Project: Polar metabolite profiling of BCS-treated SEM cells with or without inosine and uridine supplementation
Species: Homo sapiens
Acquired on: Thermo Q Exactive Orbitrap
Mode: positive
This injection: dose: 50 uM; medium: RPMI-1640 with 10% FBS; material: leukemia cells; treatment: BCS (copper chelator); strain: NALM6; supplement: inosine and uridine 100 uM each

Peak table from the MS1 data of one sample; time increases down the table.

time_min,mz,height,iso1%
6.94,775.601,1.6e5,-
6.94,219.057,1.5e5,-
6.94,71.939,1.4e5,-
6.94,183.029,1.3e5,-
6.94,364.123,1.3e5,-
6.94,362.108,1.2e5,-
6.96,236.076,8.1e5,-
6.96,322.106,6.1e5,-
6.96,196.073,6.0e5,-
6.96,236.150,5.7e5,21
6.96,192.043,4.2e5,-
6.96,303.049,3.9e5,-
6.96,192.042,3.5e5,-
6.96,336.326,3.1e5,-
6.96,296.097,2.8e5,-
6.96,472.110,2.1e5,-
6.96,500.105,2.0e5,-
6.96,224.113,1.8e5,-
6.96,814.629,1.7e5,-
6.96,191.978,1.7e5,-
6.96,229.957,1.7e5,-
6.96,231.145,1.7e5,-
6.96,160.060,1.7e5,-
6.96,498.109,1.5e5,-
6.96,136.039,1.5e5,-
6.96,340.987,1.3e5,-
6.98,173.056,7.4e5,-
6.98,276.071,6.6e5,-
6.98,326.089,4.2e5,-
6.98,180.087,3.2e5,-
6.98,172.061,3.0e5,-
6.98,399.088,2.6e5,-
6.98,274.103,2.3e5,-
6.98,229.118,2.0e5,-
6.98,196.060,1.7e5,-
6.98,368.118,1.7e5,-
6.98,253.111,1.5e5,-
6.98,173.044,1.5e5,-
6.98,127.076,1.2e5,-
6.98,189.123,1.2e5,-
7.00,171.113,9.8e5,-
7.00,249.060,5.6e5,-
7.00,278.087,5.5e5,-
7.00,454.119,4.3e5,-
7.00,150.128,2.9e5,-
7.00,138.076,2.8e5,-
7.00,171.040,2.2e5,-
7.00,264.107,2.1e5,-
7.00,89.035,2.0e5,-
7.00,72.044,1.9e5,-
7.00,193.047,1.9e5,-
7.00,398.129,1.7e5,-
7.00,736.575,1.5e5,-
7.00,254.069,1.4e5,-
7.00,213.039,1.4e5,-
7.00,188.055,1.4e5,-
7.00,282.082,1.4e5,-
7.00,231.030,1.4e5,-
7.00,292.114,1.4e5,-
7.02,84.044,7.4e5,-
7.02,217.082,5.0e5,-
7.02,235.092,4.5e5,-
7.02,231.050,4.2e5,-
7.02,331.044,3.9e5,-
7.02,282.118,3.8e5,-
7.02,271.042,3.2e5,-
7.02,718.573,2.8e5,51
7.02,190.071,2.2e5,-
7.02,216.087,2.2e5,-
7.02,280.162,1.4e5,-
7.02,91.058,1.3e5,-
7.02,745.593,1.2e5,-
7.02,242.175,9.8e4,-
7.04,275.074,4.3e5,-
7.04,194.102,2.0e5,-
7.04,201.040,1.7e5,-
7.04,275.135,1.4e5,-
7.04,127.050,1.3e5,-
7.06,156.072,8.9e5,-
7.06,339.344,6.0e5,-
7.06,401.214,3.8e5,-
7.06,212.165,2.8e5,-
7.06,359.039,2.8e5,-
7.06,218.066,1.9e5,-
7.06,392.118,1.6e5,-
7.06,209.003,1.5e5,-
7.06,796.618,1.4e5,-
7.06,333.061,1.3e5,-
7.08,352.123,3.0e5,-
7.08,284.097,2.1e5,-
7.08,193.159,1.9e5,-
7.08,518.152,1.6e5,-
7.08,814.686,1.5e5,82
7.08,238.092,1.4e5,-
7.08,213.123,1.3e5,-
7.08,564.114,1.3e5,-
7.09,790.621,2.9e5,-
7.09,704.577,2.9e5,-
7.09,357.081,2.8e5,-
7.09,194.118,2.8e5,-
7.09,150.076,1.8e5,-
7.09,377.085,1.7e5,-
7.09,446.167,1.3e5,-
7.09,836.612,1.3e5,-
7.11,252.144,7.4e5,-
7.11,220.081,5.4e5,-
7.11,349.090,3.9e5,-
7.11,175.043,2.1e5,-
7.11,291.082,2.1e5,-
7.11,192.122,1.6e5,-
7.11,380.118,1.5e5,-
7.11,294.116,1.3e5,-
7.13,214.032,9.0e5,-
7.13,202.035,8.4e5,-
7.13,563.111,3.5e5,-
7.13,162.076,2.3e5,-
7.13,344.135,2.1e5,-
7.13,215.066,1.9e5,-
7.13,346.124,1.5e5,-
7.13,191.980,1.3e5,-
7.13,195.061,1.1e5,-
7.15,214.071,3.8e5,-
7.15,319.076,2.5e5,-
7.15,116.037,2.1e5,-
7.15,236.014,1.4e5,-
7.17,191.066,5.5e5,-
7.17,198.149,2.0e5,-
7.17,303.068,1.6e5,-
7.17,231.030,1.1e5,-
7.19,152.057,1.5e5,-
7.19,277.199,1.1e5,-
7.19,209.044,1.1e5,-
7.21,205.118,3.8e5,-
7.21,187.108,3.1e5,-
7.21,314.084,2.6e5,-
7.21,316.063,2.4e5,-
7.21,395.132,1.8e5,-
7.21,263.087,1.3e5,-
7.21,128.107,9.0e4,-
7.23,202.071,6.8e5,-
7.23,397.073,4.3e5,-
7.23,128.034,2.9e5,-
7.23,174.088,2.8e5,-
7.23,403.084,1.6e5,-
7.25,144.982,7.5e5,-
7.25,146.081,5.0e5,-
7.25,375.198,4.8e5,-
7.25,354.336,3.5e5,-
7.25,203.055,3.4e5,-
7.25,146.980,3.3e5,-
7.25,412.389,2.4e5,-
7.25,230.113,2.3e5,-
7.25,273.058,2.0e5,-
7.25,208.082,1.9e5,-
7.25,245.113,1.6e5,-
7.25,387.089,1.3e5,-
7.25,526.431,1.3e5,-
7.25,335.058,1.2e5,-
7.25,124.039,1.1e5,-
7.25,156.102,9.4e4,-
7.27,231.097,7.5e5,-
7.27,293.097,6.6e5,-
7.27,247.093,5.7e5,-
7.27,268.102,4.2e5,-
7.27,277.102,3.9e5,-
7.27,191.102,3.8e5,-
7.27,219.134,2.3e5,-
7.27,548.504,1.8e5,-
7.27,405.100,1.8e5,-
7.27,149.060,1.5e5,-
7.27,345.042,1.5e5,-
7.27,304.066,1.5e5,-
7.27,118.050,1.2e5,-
7.27,283.175,1.0e5,-
7.29,124.999,6.5e5,-
7.29,354.083,5.5e5,-
7.29,332.146,3.8e5,-
7.29,178.071,3.7e5,-
7.29,265.103,3.1e5,-
7.29,142.050,2.4e5,-
7.29,321.092,1.8e5,-
7.29,350.326,1.4e5,-
7.29,123.080,1.2e5,-
7.29,104.110,1.2e5,-
7.29,216.050,1.1e5,-
7.29,716.557,9.7e4,-
7.31,291.068,5.3e5,-
7.31,234.077,1.8e5,-
7.31,433.094,1.6e5,-
7.31,228.054,1.6e5,-
7.31,302.243,1.4e5,-
7.31,127.061,1.2e5,-
7.31,168.069,1.1e5,-
7.31,309.041,1.1e5,-
7.31,420.319,1.1e5,-
7.31,138.091,1.0e5,-
7.31,176.139,9.9e4,-
7.31,174.128,9.5e4,-
7.33,257.994,5.7e5,-
7.33,317.047,1.5e5,-
7.35,347.058,2.8e5,-
7.35,200.165,2.0e5,-
7.35,265.111,2.0e5,-
7.35,448.175,1.7e5,-
7.35,416.225,1.3e5,-
7.35,175.148,1.0e5,-
7.36,366.132,4.7e5,-
7.36,220.101,1.9e5,-
7.36,796.617,1.6e5,-
7.38,253.104,4.3e5,-
7.38,276.195,3.8e5,-
7.38,150.027,2.0e5,-
7.38,104.104,1.9e5,-
7.40,327.008,2.3e5,-
7.40,312.092,1.4e5,-
7.42,377.166,2.4e5,-
7.42,123.040,2.1e5,-
7.42,158.096,1.9e5,-
7.42,209.154,1.8e5,-
7.42,81.045,1.8e5,-
7.42,292.102,1.5e5,-
7.42,168.066,1.4e5,-
7.44,132.061,1.1e6,-
7.44,98.984,7.3e5,-
7.44,74.096,5.7e5,-
7.44,394.134,5.5e5,-
7.44,71.073,5.4e5,-
7.44,87.079,4.4e5,-
7.44,190.107,3.3e5,-
7.44,258.062,3.2e5,-
7.44,178.159,3.2e5,-
7.44,90.091,3.0e5,-
7.44,143.034,1.5e5,-
7.46,402.132,7.6e5,-
7.46,310.112,5.1e5,-
7.46,114.091,2.5e5,-
7.46,401.136,1.9e5,-
7.48,175.073,3.0e5,-
7.50,258.132,9.4e5,-
7.50,132.085,7.9e5,-
7.50,290.134,3.9e5,-
7.50,405.208,3.5e5,-
7.50,190.130,3.2e5,-
7.50,189.196,2.8e5,-
7.50,394.352,2.3e5,-
7.50,74.013,2.3e5,-
7.52,132.106,9.2e5,-
7.52,676.062,7.6e5,-
7.52,132.025,7.4e5,-
7.52,185.092,7.1e5,-
7.52,258.226,5.5e5,-
7.52,296.065,4.0e5,-
7.52,309.227,3.9e5,-
7.52,274.091,3.6e5,-
7.54,87.079,1.0e6,-
7.54,98.984,9.2e5,-
7.54,258.083,8.4e5,-
7.54,262.103,8.1e5,-
7.54,446.159,7.6e5,-
7.54,173.201,4.4e5,-
7.54,488.358,3.4e5,-
7.54,178.123,2.4e5,-
7.54,187.126,2.4e5,-
7.56,688.112,7.2e5,-
7.56,71.073,6.9e5,-
7.56,515.213,6.2e5,-
7.56,258.140,5.1e5,-
7.57,84.044,8.3e5,-
7.57,430.127,4.3e5,-
7.59,101.071,3.1e5,-
7.59,102.091,2.3e5,-
7.59,79.228,2.2e5,-
7.61,87.079,1.1e6,-
7.61,390.182,5.6e5,-
7.61,361.087,5.2e5,-
7.61,197.044,3.5e5,-
7.61,444.134,3.4e5,-
7.61,428.140,3.3e5,-
7.61,306.263,2.5e5,-
7.63,605.062,5.5e5,-
7.63,656.068,3.8e5,-
7.63,257.112,3.3e5,-
7.63,746.605,2.7e5,-
7.65,156.077,1.0e6,-
7.65,395.047,9.2e5,-
7.65,309.129,8.8e5,-
7.65,343.164,6.3e5,-
7.65,275.087,5.1e5,-
7.65,552.060,4.9e5,-
7.65,166.062,4.7e5,-
7.65,115.050,4.3e5,-
7.65,458.122,4.0e5,-
7.65,403.304,4.0e5,-
7.65,79.229,3.6e5,-
7.65,71.072,3.2e5,-
7.65,79.006,2.7e5,-
7.67,83.060,9.1e5,-
7.67,707.074,7.4e5,-
7.67,342.102,7.1e5,-
7.67,658.066,5.7e5,-
7.67,177.039,5.3e5,-
7.67,175.043,4.7e5,-
7.67,312.092,4.2e5,-
7.67,236.076,3.8e5,-
7.67,441.131,2.6e5,-
7.69,296.131,9.9e5,-
7.69,189.037,8.9e5,-
7.69,283.049,8.4e5,-
7.69,107.065,8.0e5,-
7.69,347.058,7.5e5,-
7.69,258.136,7.5e5,-
7.69,215.066,7.4e5,-
7.69,196.064,6.0e5,-
7.69,78.067,5.5e5,-
7.69,375.091,5.1e5,-
7.69,721.053,4.7e5,-
7.69,149.044,3.9e5,-
7.69,136.112,3.9e5,-
7.69,505.049,3.5e5,-
7.69,252.108,3.4e5,-
7.69,603.064,3.2e5,-
7.69,285.057,2.9e5,-
7.69,443.131,2.9e5,-
7.69,79.450,2.9e5,-
7.69,242.124,2.7e5,-
7.69,227.055,2.6e5,-
7.69,143.034,2.6e5,-
7.71,84.044,1.1e6,-
7.71,314.107,9.1e5,-
7.71,146.045,8.5e5,-
7.71,503.051,8.1e5,-
7.71,450.047,8.1e5,-
7.71,261.060,7.4e5,-
7.71,495.062,7.2e5,-
7.71,132.110,7.1e5,-
7.71,293.097,6.9e5,-
7.71,323.094,6.6e5,-
7.71,660.062,6.2e5,-
7.71,389.056,5.8e5,-
7.71,714.063,5.5e5,-
7.71,414.123,5.0e5,-
7.71,167.045,4.9e5,-
7.71,150.128,4.8e5,-
7.71,243.049,4.4e5,-
7.71,289.055,4.4e5,-
7.71,199.060,4.2e5,-
7.71,181.037,3.6e5,-
7.71,431.146,3.4e5,-
7.71,664.056,3.3e5,-
7.71,139.050,2.9e5,-
7.71,124.072,2.8e5,-
7.71,335.037,2.4e5,-
7.71,227.183,2.4e5,-
7.71,352.123,2.3e5,-
7.71,85.028,1.7e5,-
7.73,190.035,1.0e6,-
7.73,442.059,9.6e5,-
7.73,287.043,9.1e5,-
7.73,208.045,8.8e5,-
7.73,393.102,8.4e5,-
7.73,225.048,5.0e5,-
7.73,214.032,5.0e5,-
7.73,97.028,4.8e5,-
7.73,166.071,4.3e5,-
7.73,662.060,3.7e5,-
7.73,297.092,3.7e5,-
7.73,382.134,3.6e5,-
7.73,217.082,3.5e5,-
7.73,532.385,3.1e5,-
7.73,311.108,3.0e5,-
7.73,301.053,2.7e5,-
7.73,299.108,1.9e5,-
7.75,225.072,9.4e5,-
7.75,276.071,7.5e5,-
7.75,86.096,6.1e5,-
7.75,164.092,6.1e5,-
7.75,386.128,5.8e5,-
7.75,158.154,5.6e5,-
7.75,293.085,5.4e5,-
7.75,72.081,5.3e5,-
7.75,204.044,5.0e5,-
7.75,115.039,4.4e5,-
7.75,371.041,4.2e5,-
7.75,703.573,4.2e5,-
7.75,129.018,3.4e5,-
7.75,368.118,3.2e5,-
7.75,198.185,2.7e5,-
7.75,121.062,2.6e5,-
7.75,128.071,2.4e5,-
7.75,733.555,2.3e5,-
7.75,377.166,2.2e5,-
7.75,782.567,2.1e5,-
7.75,166.053,1.8e5,-
7.75,104.078,1.6e5,-
7.77,156.029,7.1e5,-
7.77,280.102,5.5e5,-
7.77,278.086,5.5e5,-
7.77,409.077,5.4e5,-
7.77,230.027,4.4e5,-
7.77,173.056,4.3e5,-
